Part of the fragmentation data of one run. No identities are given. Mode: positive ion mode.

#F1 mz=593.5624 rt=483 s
(578.2490 | 100.00),(566.3074 | 92.48),(522.2259 | 82.77),(550.2638 | 72.03),(578.3497 | 64.50),(547.2227 | 60.19),(490.2564 | 58.07),(173.0760 | 56.98),(135.1221 | 54.82),(385.8846 | 53.76),(409.1641 | 53.76),(338.1693 | 52.67),(537.2841 | 52.67),(579.3789 | 52.67),(265.1345 | 50.55),(307.2122 | 50.55),(473.2129 | 50.55),(477.2284 | 49.45),(264.9596 | 48.39),(286.2437 | 47.30),(548.2438 | 47.30),(566.2552 | 46.24)

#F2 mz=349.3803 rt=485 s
(156.0796 | 100.00),(233.1159 | 90.74),(347.2726 | 88.84),(120.0880 | 85.19),(199.1332 | 83.30),(227.1399 | 81.47),(347.3225 | 81.47),(183.8528 | 79.57),(289.1392 | 79.57),(306.2051 | 77.75),(347.1492 | 77.75),(313.1656 | 75.89),(211.0769 | 74.03),(219.9264 | 74.03),(222.1865 | 74.03),(223.1335 | 74.03),(343.3921 | 74.03),(225.0397 | 72.21),(214.9856 | 64.81)

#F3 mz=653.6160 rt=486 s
(579.2592 | 100.00),(580.2628 | 46.92),(581.2749 | 41.42),(620.2994 | 32.45),(619.2900 | 27.64),(349.2140 | 21.80),(547.2318 | 18.88),(412.1674 | 18.78),(621.2782 | 18.25),(551.2299 | 17.94),(593.2756 | 15.02),(553.2399 | 13.45),(594.2759 | 12.62),(479.2095 | 12.21),(552.2283 | 11.89),(607.2540 | 11.69),(625.2457 | 11.58),(491.2114 | 10.85),(635.2822 | 10.64),(651.3206 | 10.23),(566.2577 | 10.12),(478.1989 | 10.01)

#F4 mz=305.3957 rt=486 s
(287.2354 | 100.00),(189.1237 | 60.34),(303.2285 | 55.39),(161.0991 | 49.59),(147.1337 | 48.76),(261.1837 | 45.46),(117.1216 | 44.64),(227.1802 | 43.81),(235.1716 | 43.81),(221.1514 | 42.99),(95.1023 | 42.16),(109.1029 | 42.16),(135.1158 | 42.16),(246.2271 | 41.34),(265.8475 | 39.69),(121.0987 | 38.86),(203.1383 | 38.86),(217.1586 | 38.04),(245.2323 | 38.04),(185.1228 | 37.18),(93.0652 | 36.36),(159.1143 | 36.36)

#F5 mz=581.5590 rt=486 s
(553.2821 | 100.00),(553.2397 | 68.55),(453.2235 | 61.55),(173.0794 | 58.77),(579.3474 | 55.95),(438.2082 | 42.66),(579.2544 | 41.96),(465.1880 | 39.88),(304.9563 | 38.47),(436.2375 | 36.38),(525.2462 | 36.38),(561.0306 | 36.38),(161.0602 | 35.68),(454.2350 | 35.68),(389.0802 | 34.97),(563.2619 | 34.97),(291.1522 | 32.88),(304.2618 | 32.88),(459.2038 | 32.88),(555.2912 | 32.88),(350.2057 | 32.19),(407.1835 | 31.47)

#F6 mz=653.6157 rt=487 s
(619.2896 | 100.00),(579.2651 | 80.70),(620.2960 | 73.36),(621.2700 | 52.31),(580.2625 | 45.90),(593.2767 | 43.89),(547.2354 | 43.45),(460.2226 | 35.68),(519.2339 | 35.24),(581.2713 | 33.03),(461.2291 | 30.37),(548.2350 | 26.38),(635.2823 | 25.94),(560.2733 | 23.49),(637.2997 | 23.06),(561.2870 | 22.60),(622.2712 | 22.38),(493.2104 | 21.06),(605.2815 | 20.83),(492.2119 | 19.95),(607.2613 | 19.51),(445.1988 | 19.28)

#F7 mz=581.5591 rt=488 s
(579.3373 | 100.00),(453.2316 | 83.45),(554.2465 | 62.37),(466.2171 | 58.63),(535.2288 | 48.09),(451.1746 | 47.37),(367.2679 | 46.62),(308.2170 | 44.35),(465.1881 | 40.59),(307.2467 | 38.35),(553.2726 | 37.59),(465.2607 | 36.83),(537.2869 | 36.83),(579.2653 | 35.32),(197.1334 | 33.83),(465.2214 | 33.07),(578.4161 | 33.07),(288.1654 | 32.32),(344.0964 | 32.32),(371.1751 | 32.32),(311.2635 | 31.56),(454.2311 | 31.56)

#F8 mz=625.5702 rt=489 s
(452.2144 | 100.00),(521.2470 | 93.18),(503.2387 | 91.21),(538.2559 | 90.78),(539.2591 | 72.00),(492.2156 | 54.39),(537.2464 | 53.98),(509.2324 | 50.00),(451.2162 | 46.81),(548.2423 | 45.99),(466.2316 | 42.79),(493.2610 | 42.00),(623.3853 | 42.00),(467.2368 | 39.19),(504.2293 | 37.99),(523.2358 | 37.99),(581.2633 | 36.79),(565.2418 | 36.41),(522.2570 | 34.01),(566.2448 | 34.01),(465.2239 | 33.60),(491.2049 | 33.60)

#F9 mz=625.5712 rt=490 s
(538.2574 | 100.00),(451.2113 | 80.54),(565.2424 | 70.34),(465.2271 | 40.94),(539.2592 | 40.48),(566.2496 | 40.27),(521.2547 | 35.17),(466.2320 | 34.96),(493.2234 | 34.29),(566.2870 | 32.96),(504.2469 | 28.09),(493.2596 | 26.11),(325.2175 | 24.77),(492.2118 | 24.12),(423.2457 | 23.66),(607.2483 | 23.66),(524.2437 | 23.01),(479.2557 | 22.79),(623.2452 | 22.57),(494.2639 | 22.13),(537.2548 | 21.02),(510.2206 | 19.25)

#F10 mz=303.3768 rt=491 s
(253.2170 | 100.00),(207.1702 | 59.99),(301.2217 | 57.99),(111.1174 | 55.99),(301.1244 | 54.99),(244.2356 | 52.00),(243.1268 | 45.97),(238.9013 | 44.97),(237.1087 | 43.98),(283.1410 | 43.98),(205.1494 | 41.98),(259.1133 | 41.98),(155.1187 | 39.98),(263.2484 | 38.98),(218.8590 | 37.98),(301.1724 | 36.98),(158.9935 | 35.99),(184.8816 | 35.99)

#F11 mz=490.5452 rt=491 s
(274.9320 | 100.00),(247.1265 | 84.12),(159.1239 | 75.40),(425.2514 | 75.40),(474.3116 | 73.94),(325.2096 | 72.48),(160.0753 | 69.60),(419.2292 | 68.14),(439.1448 | 66.68),(403.1723 | 63.81),(218.1237 | 62.35),(259.1357 | 62.35),(474.0386 | 62.35),(185.1116 | 60.89),(90.9780 | 59.43),(475.2957 | 59.43),(488.4433 | 59.43),(227.0823 | 56.55),(316.7842 | 56.55),(487.3211 | 56.55),(251.1400 | 55.09),(450.3055 | 55.09)

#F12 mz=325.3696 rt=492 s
(277.2180 | 100.00),(125.1305 | 33.48),(70.0671 | 26.61),(264.2341 | 26.61),(259.1648 | 25.70),(199.1288 | 25.24),(249.1514 | 24.78),(111.1196 | 24.32),(135.1172 | 24.32),(229.0747 | 24.32),(243.2325 | 24.32),(261.9782 | 24.32),(323.1851 | 23.86),(169.1845 | 23.40),(178.1218 | 22.94),(317.1954 | 22.94),(277.0941 | 22.48),(307.2848 | 22.48),(187.0115 | 22.03),(231.2095 | 22.03),(171.0998 | 21.57),(282.2480 | 21.57)

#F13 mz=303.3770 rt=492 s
(207.1733 | 100.00),(301.1342 | 88.99),(215.1311 | 69.87),(243.2356 | 64.37),(273.1372 | 64.37),(159.0914 | 62.98),(169.1095 | 62.98),(254.2133 | 61.65),(189.1645 | 60.26),(301.1949 | 58.87),(171.1467 | 57.53),(269.2285 | 56.14),(281.1794 | 54.78),(247.1424 | 49.31),(197.1528 | 47.94),(245.0730 | 47.94)

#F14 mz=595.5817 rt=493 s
(577.2811 | 100.00),(461.1830 | 93.53),(386.1873 | 74.73),(465.2267 | 71.49),(593.2762 | 71.00),(337.2086 | 54.83),(253.1337 | 44.63),(319.1941 | 44.63),(489.2296 | 43.01),(393.1961 | 40.32),(238.1088 | 34.95),(479.2061 | 34.40),(149.0609 | 33.33),(491.2076 | 32.26),(225.1477 | 31.19),(454.7716 | 31.19),(146.0639 | 30.10),(240.1383 | 30.10),(291.1518 | 30.10),(578.2867 | 30.10),(300.1490 | 29.58),(445.2285 | 29.58)

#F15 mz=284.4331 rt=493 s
(228.2302 | 100.00),(208.1814 | 94.92),(282.2826 | 84.80),(107.0880 | 67.12),(227.1485 | 67.12),(243.2350 | 67.12),(149.1338 | 63.28),(137.1322 | 62.03),(189.1671 | 62.03),(176.1570 | 60.74),(265.1794 | 60.74),(190.1674 | 58.25),(253.1622 | 58.25),(180.1804 | 56.95),(112.1202 | 54.43),(133.0989 | 54.43),(109.0986 | 51.89),(97.0582 | 50.62),(205.1952 | 50.62),(179.1403 | 49.38),(246.2311 | 49.38),(223.2045 | 48.11)

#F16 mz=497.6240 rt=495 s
(494.5638 | 100.00),(495.5597 | 76.92),(226.9500 | 48.74),(371.6501 | 47.88),(158.9675 | 41.89),(227.0554 | 41.03),(453.2576 | 40.17),(161.0902 | 39.31),(392.8168 | 39.31),(464.9640 | 39.31),(362.9163 | 38.46),(183.1220 | 37.63),(378.6715 | 37.63),(442.3237 | 36.77),(495.3833 | 35.91),(495.9149 | 35.91),(289.1826 | 34.20),(359.1341 | 33.34),(411.0851 | 33.34),(458.3294 | 33.34),(461.3629 | 32.48),(376.2324 | 31.63)

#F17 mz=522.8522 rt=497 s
(270.3155 | 100.00),(439.2331 | 77.24),(351.1519 | 71.21),(181.1031 | 68.16),(189.1181 | 66.65),(344.9752 | 66.65),(333.2039 | 65.15),(345.1933 | 65.15),(184.8819 | 62.09),(220.0826 | 62.09),(97.0603 | 60.58),(498.2664 | 57.57),(479.3071 | 56.07),(268.1621 | 53.01),(407.8164 | 53.01),(475.1533 | 53.01),(520.3596 | 53.01),(480.3178 | 45.44),(521.2983 | 39.39)

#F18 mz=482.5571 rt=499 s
(445.3105 | 100.00),(436.2809 | 98.37),(480.2825 | 93.49),(251.1604 | 90.16),(343.1130 | 90.16),(177.0992 | 88.54),(412.2338 | 80.33),(159.0646 | 75.44),(279.0862 | 75.44),(135.0046 | 73.78),(246.1062 | 73.78),(259.2782 | 68.86),(317.2324 | 68.86),(268.1568 | 67.23),(384.2498 | 67.23),(288.9270 | 65.61),(413.0138 | 65.61),(420.2274 | 65.61),(461.3697 | 65.61),(174.1120 | 63.94),(435.8514 | 63.94),(441.9370 | 63.94)

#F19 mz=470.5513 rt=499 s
(209.1395 | 100.00),(213.0768 | 85.98),(140.0678 | 82.45),(320.8609 | 80.69),(468.5327 | 80.69),(200.9501 | 78.93),(226.2209 | 78.93),(299.1861 | 78.93),(358.2580 | 78.93),(421.7898 | 78.93),(189.1162 | 77.24),(246.1062 | 77.24),(265.9583 | 75.48),(370.2457 | 73.71),(452.3201 | 71.95),(111.1139 | 70.19),(221.1356 | 70.19),(123.1117 | 68.43),(159.1173 | 68.43),(227.1796 | 68.43),(279.1593 | 68.43),(135.0000 | 66.67)

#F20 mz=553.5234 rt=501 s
(551.3535 | 100.00),(310.0380 | 27.68),(551.4375 | 27.68),(277.1126 | 25.00),(239.0940 | 23.22),(292.1189 | 21.88),(217.0807 | 20.98),(500.2659 | 20.08),(329.1978 | 19.65),(421.2026 | 19.19),(512.0563 | 19.19),(248.0584 | 18.75),(261.0213 | 18.30),(300.2020 | 18.30),(428.1359 | 17.86),(435.2213 | 17.86),(419.1903 | 16.97),(465.2614 | 16.97),(524.3575 | 16.97),(550.6112 | 16.97),(333.2243 | 16.52),(422.1954 | 16.52)

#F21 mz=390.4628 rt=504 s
(388.2946 | 100.00),(150.0254 | 72.31),(265.1422 | 56.23),(153.0945 | 52.66),(263.2342 | 48.21),(340.9133 | 48.21),(267.2263 | 47.31),(303.1228 | 47.31),(168.0334 | 46.43),(249.0809 | 46.43),(313.2025 | 46.43),(261.1305 | 45.52),(275.8881 | 45.52),(167.0368 | 42.86),(279.8983 | 41.95),(154.9490 | 40.16),(333.2750 | 40.16),(129.0882 | 39.29),(147.1152 | 39.29),(174.0624 | 39.29),(218.8813 | 39.29),(388.2563 | 39.29)

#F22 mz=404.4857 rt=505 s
(402.2633 | 100.00),(304.1973 | 85.67),(229.0459 | 74.24),(105.0661 | 72.83),(132.0870 | 72.83),(129.9871 | 68.56),(346.8088 | 67.15),(335.1443 | 64.29),(207.9101 | 62.84),(281.0944 | 62.84),(345.1434 | 62.84),(388.3015 | 61.43),(283.2585 | 59.99),(358.0513 | 59.99),(243.2061 | 58.57),(271.1040 | 58.57),(217.1977 | 57.13),(402.6798 | 57.13),(361.1489 | 55.72),(387.3023 | 55.72),(295.1255 | 54.27),(297.2520 | 54.27)

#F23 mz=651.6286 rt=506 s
(593.3206 | 100.00),(477.2220 | 85.80),(577.2693 | 74.03),(448.1924 | 65.35),(565.2685 | 58.28),(594.3248 | 55.92),(561.2407 | 47.24),(175.1481 | 44.87),(595.3004 | 44.08),(607.2971 | 44.08),(132.9918 | 42.50),(470.8287 | 42.50),(578.2847 | 42.50),(129.9871 | 40.96),(233.9409 | 40.96),(146.1153 | 40.17),(363.2618 | 40.17),(625.3063 | 40.17),(551.2946 | 39.38),(293.0885 | 38.59),(386.1520 | 37.80),(394.2403 | 37.80)

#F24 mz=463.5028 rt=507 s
(355.2251 | 100.00),(156.0733 | 79.70),(196.2003 | 70.98),(123.0791 | 69.55),(376.1896 | 65.19),(393.2189 | 63.74),(418.0853 | 63.74),(443.3537 | 63.74),(334.1880 | 59.41),(386.2822 | 59.41),(442.3530 | 57.95),(424.2550 | 55.04),(425.2310 | 55.04),(442.3237 | 53.62),(191.1059 | 50.71),(289.1751 | 50.71),(407.2569 | 47.80),(421.3493 | 42.02),(406.2396 | 39.11)

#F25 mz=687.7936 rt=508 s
(355.2288 | 100.00),(356.2312 | 15.33),(357.2297 | 11.45),(629.2867 | 7.24),(672.2957 | 6.41),(337.1990 | 6.09),(685.4427 | 5.99),(594.2709 | 5.88),(390.1984 | 5.36),(557.1675 | 5.36),(414.2454 | 5.15),(265.1071 | 5.04),(555.3937 | 5.04),(577.2966 | 4.94),(571.7693 | 4.83),(226.9490 | 4.73),(341.1895 | 4.73),(532.7794 | 4.73),(227.0545 | 4.62),(269.1133 | 4.62),(351.2591 | 4.62),(424.8821 | 4.52)

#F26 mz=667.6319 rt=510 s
(635.3090 | 100.00),(633.3077 | 97.50),(634.3055 | 88.82),(460.2234 | 85.90),(593.2731 | 84.28),(621.2722 | 61.13),(563.2549 | 47.08),(461.2238 | 40.08),(519.2350 | 38.41),(623.2856 | 37.18),(354.2700 | 35.95),(533.2700 | 33.88),(560.2759 | 33.47),(226.1054 | 33.05),(636.3126 | 32.21),(547.2308 | 31.80),(664.4058 | 31.80),(534.2639 | 31.40),(545.2544 | 31.40),(624.2865 | 30.57),(622.2651 | 28.50),(226.9478 | 27.67)

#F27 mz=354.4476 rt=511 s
(318.1648 | 100.00),(352.2314 | 93.61),(310.0581 | 92.04),(313.2755 | 84.14),(315.1801 | 82.51),(338.6532 | 82.51),(220.9335 | 79.37),(322.0949 | 79.37),(313.3108 | 76.18),(336.2548 | 76.18),(285.1010 | 74.61),(195.1251 | 71.41),(159.1172 | 69.84),(335.2833 | 69.84),(352.3883 | 65.08),(295.1694 | 63.51),(303.8914 | 60.31),(318.1932 | 60.31),(86.1111 | 58.74),(228.0529 | 58.74),(288.9197 | 58.74),(267.1703 | 57.12)

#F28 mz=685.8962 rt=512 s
(354.2765 | 100.00),(355.2790 | 21.62),(356.2911 | 15.33),(683.4285 | 14.99),(615.2614 | 9.71),(659.2794 | 4.66),(671.2767 | 4.38),(642.2504 | 4.32),(519.2394 | 4.21),(541.2052 | 3.82),(593.2769 | 3.76),(660.2773 | 3.76),(542.2286 | 3.31),(682.4283 | 3.26),(669.3571 | 3.09),(317.1081 | 2.86),(331.1960 | 2.81),(353.2541 | 2.81),(375.0772 | 2.81),(226.9520 | 2.75),(474.4006 | 2.75),(520.2476 | 2.75)

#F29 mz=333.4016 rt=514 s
(122.0939 | 100.00),(105.0667 | 76.14),(331.2625 | 55.68),(64.9868 | 35.23),(87.9712 | 34.09),(147.1184 | 30.68),(219.0282 | 30.68)

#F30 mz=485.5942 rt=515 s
(251.1574 | 100.00),(185.1236 | 98.18),(411.7252 | 96.31),(393.2136 | 88.93),(426.2517 | 88.93),(333.2382 | 81.50),(415.8087 | 81.50),(211.0575 | 79.63),(335.1988 | 77.81),(375.2165 | 77.81),(483.2560 | 75.94),(420.8997 | 72.25),(482.5330 | 72.25),(323.2283 | 68.56),(374.3152 | 68.56),(443.3837 | 66.68),(261.1173 | 64.81),(483.5345 | 48.16)

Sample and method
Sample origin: Cyanobacteria
Mass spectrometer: maXis
Preparation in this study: Cyanobacterial extracts fractionated in 96-well plates, analyzed by LC-ESI-qToF MS/MS on a maXis instrument.
Method: LC-ESI-qToF MS/MS, maXis
Data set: Cyanobacteria
MassIVE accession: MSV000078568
